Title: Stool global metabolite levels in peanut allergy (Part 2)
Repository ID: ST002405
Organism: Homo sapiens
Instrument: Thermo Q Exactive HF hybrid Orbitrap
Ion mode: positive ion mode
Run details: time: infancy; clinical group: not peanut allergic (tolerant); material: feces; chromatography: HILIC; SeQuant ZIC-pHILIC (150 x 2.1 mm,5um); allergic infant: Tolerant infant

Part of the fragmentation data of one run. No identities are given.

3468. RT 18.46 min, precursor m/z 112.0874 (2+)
strong (>30%): 95.0610 112.0873
medium (5-30%): 83.0610 68.0502

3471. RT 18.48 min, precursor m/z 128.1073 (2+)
strong (>30%): 128.1072
medium (5-30%): 82.0659 110.0968
weak (<5%): 93.0703 67.0551 85.7940 68.0503 81.9918 78.3199 121.7858 74.9902 75.0138 109.2284 78.4230 75.0316 75.0449 96.2265 75.0768 68.9953 114.7341 81.8085 78.5116 107.8800 100.6291 78.4885 66.2998 78.3078 78.3673

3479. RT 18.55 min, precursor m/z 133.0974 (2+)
strong (>30%): 116.0710 70.0660
medium (5-30%): 71.0501 98.0608 78.3572
weak (<5%): 78.3327 85.6461 81.8829 75.0909 107.8763 75.1656 82.8812 78.3907

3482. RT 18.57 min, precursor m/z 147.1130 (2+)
strong (>30%): 70.0659 130.0865
medium (5-30%): 84.8110 77.6000 88.9115 71.2465 71.2669 77.5950 70.6925 84.0818 77.4906 74.3304 77.4991 86.3597 107.8762 81.0857 88.8053
weak (<5%): 77.5768 121.7785 54.1244 84.7838 84.9638 77.6485 81.1828 55.3333 77.9414

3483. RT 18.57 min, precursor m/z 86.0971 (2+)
strong (>30%): 86.0971
weak (<5%): 69.0706 68.6799 74.6607 71.5833 77.9370 71.5701 74.6884 77.9844 89.1795 77.9140 74.6467 77.9309 68.7470 74.6512 68.7614 89.1652 93.4749 71.5880 81.4318 68.7851 63.4010 77.9513 81.3743 65.9291 68.7281 68.7905 66.0557

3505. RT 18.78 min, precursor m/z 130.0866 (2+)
strong (>30%): 70.0660 130.0865
medium (5-30%): 84.0814

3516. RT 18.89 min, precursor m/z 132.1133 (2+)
strong (>30%): 115.0871 86.0971 98.0606 72.0817
medium (5-30%): 132.1132 55.0550 85.7496 78.4387 82.0113 85.6874 81.9649 72.0406 85.7182
weak (<5%): 78.4050 54.1226 75.1487 75.2778 72.0538 89.7866 78.4244 85.6597 78.4139 75.1636 70.6905 72.0000 85.6799 69.0712 78.4291

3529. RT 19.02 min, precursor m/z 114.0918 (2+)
strong (>30%): 114.0918
medium (5-30%): 79.0550 69.0705 96.0813
weak (<5%): 77.7914 68.0504 77.8437 77.7476 93.3157 74.5150 84.9770 68.5578 77.9391 81.2417 97.0658 85.0271 77.8543 81.2885 77.7522 77.7860 81.2832 74.5194 85.0218 55.0552 77.7018 121.7785 89.0299 77.8189

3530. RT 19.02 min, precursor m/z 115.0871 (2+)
strong (>30%): 98.0605 55.0551 115.0869 72.0815
medium (5-30%): 70.0659 77.4742 77.5273
weak (<5%): 81.0117 80.9547 56.0140

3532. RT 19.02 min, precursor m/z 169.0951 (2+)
strong (>30%): 169.0954 152.0702
medium (5-30%): 134.0599 77.8539 128.9531 153.7027 77.9392 78.0005 98.2661 71.7095 74.5829 74.5785 81.5362 107.8766 110.6864 77.8596 151.0869 85.1657 74.5543 78.0705 54.1242 121.7807 89.1254
weak (<5%): 74.6545 78.0192 68.8103 74.8404 71.5094

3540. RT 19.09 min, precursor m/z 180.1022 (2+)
strong (>30%): 180.1020 163.0755
medium (5-30%): 117.0703 145.0650 115.0548 91.0547 56.9658
weak (<5%): 137.0603 107.0706 74.5310 97.9918 77.7879 85.0388 77.8047 71.5677 93.3578 85.1636 74.6457

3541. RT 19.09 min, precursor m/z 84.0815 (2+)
strong (>30%): 84.0815
medium (5-30%): 56.0504
weak (<5%): 67.0549 71.7136 78.0783 93.6639 55.0551 68.8115 71.7082 78.0899 74.7966 74.7514 71.7182 74.7874 78.0042 68.8170 71.7522 81.5925 68.7721 68.7849 77.9723 78.1289 81.5995 68.8867 93.6014 78.0357 51.3943 78.0311
